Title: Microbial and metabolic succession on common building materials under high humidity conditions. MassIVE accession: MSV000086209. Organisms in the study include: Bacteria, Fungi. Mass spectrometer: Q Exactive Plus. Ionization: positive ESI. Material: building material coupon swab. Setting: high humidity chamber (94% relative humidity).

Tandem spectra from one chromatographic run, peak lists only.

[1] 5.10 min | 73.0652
strong (>30%): 55.055 73.065
medium (5-30%): 53.039
weak (<5%): 56.050

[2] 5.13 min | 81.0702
strong (>30%): 81.070 79.055
weak (<5%): 53.039 62.894

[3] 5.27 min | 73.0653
strong (>30%): 55.055 73.065

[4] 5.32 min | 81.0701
strong (>30%): 81.070 79.055
weak (<5%): 53.039 77.942

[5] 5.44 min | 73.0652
strong (>30%): 55.055 73.065
medium (5-30%): 53.039

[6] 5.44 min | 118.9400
strong (>30%): 91.055
medium (5-30%): 72.938 90.948 56.943 102.013
weak (<5%): 78.997

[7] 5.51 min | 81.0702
strong (>30%): 81.070 79.055
weak (<5%): 72.920

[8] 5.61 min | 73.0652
strong (>30%): 55.055 73.065
medium (5-30%): 53.039

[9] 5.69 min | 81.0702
strong (>30%): 81.070 79.055
medium (5-30%): 72.921

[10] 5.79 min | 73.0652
strong (>30%): 55.055 73.065
weak (<5%): 53.039

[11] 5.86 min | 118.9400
strong (>30%): 91.054
medium (5-30%): 72.938 90.948
weak (<5%): 118.943

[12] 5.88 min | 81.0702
strong (>30%): 81.070 79.055
weak (<5%): 69.014

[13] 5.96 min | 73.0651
strong (>30%): 55.055 73.065

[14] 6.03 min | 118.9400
strong (>30%): 91.055
medium (5-30%): 72.938 90.948 78.998 97.008 118.943
weak (<5%): 56.943

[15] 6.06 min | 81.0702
strong (>30%): 81.070 79.055
weak (<5%): 53.039 73.955

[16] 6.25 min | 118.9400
strong (>30%): 91.054
medium (5-30%): 72.938 78.997 90.948 102.013

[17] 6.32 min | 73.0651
strong (>30%): 55.055 73.065
medium (5-30%): 53.039

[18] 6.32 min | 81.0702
strong (>30%): 81.070 79.055
medium (5-30%): 53.039

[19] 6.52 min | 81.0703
strong (>30%): 81.070 79.055
medium (5-30%): 67.058

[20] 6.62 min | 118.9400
strong (>30%): 91.055
medium (5-30%): 72.938 90.948 78.997
weak (<5%): 101.060 100.112 97.008

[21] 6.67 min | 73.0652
strong (>30%): 55.055 73.065
medium (5-30%): 53.039

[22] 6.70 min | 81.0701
strong (>30%): 81.070 79.055
weak (<5%): 53.039

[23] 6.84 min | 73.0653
strong (>30%): 55.055 73.065
medium (5-30%): 50.639 57.031 60.670

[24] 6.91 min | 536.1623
strong (>30%): 299.060 281.049 149.045
medium (5-30%): 344.976 167.055 300.061 148.814 73.047 305.063 90.024 480.716 221.084 225.045 268.916

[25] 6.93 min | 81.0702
strong (>30%): 81.070 79.055
weak (<5%): 72.919

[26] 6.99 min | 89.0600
strong (>30%): 61.029 72.045
medium (5-30%): 72.081 89.060

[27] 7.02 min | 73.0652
strong (>30%): 55.055 73.065
medium (5-30%): 53.039

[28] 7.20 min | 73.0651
strong (>30%): 55.055 73.065
medium (5-30%): 53.039 56.050

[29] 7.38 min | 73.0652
strong (>30%): 55.055 73.065
medium (5-30%): 53.039 56.050

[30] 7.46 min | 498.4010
strong (>30%): 435.333 453.343 322.248
medium (5-30%): 436.336 454.343 209.165
weak (<5%): 90.025 161.016 247.235 334.974 380.995
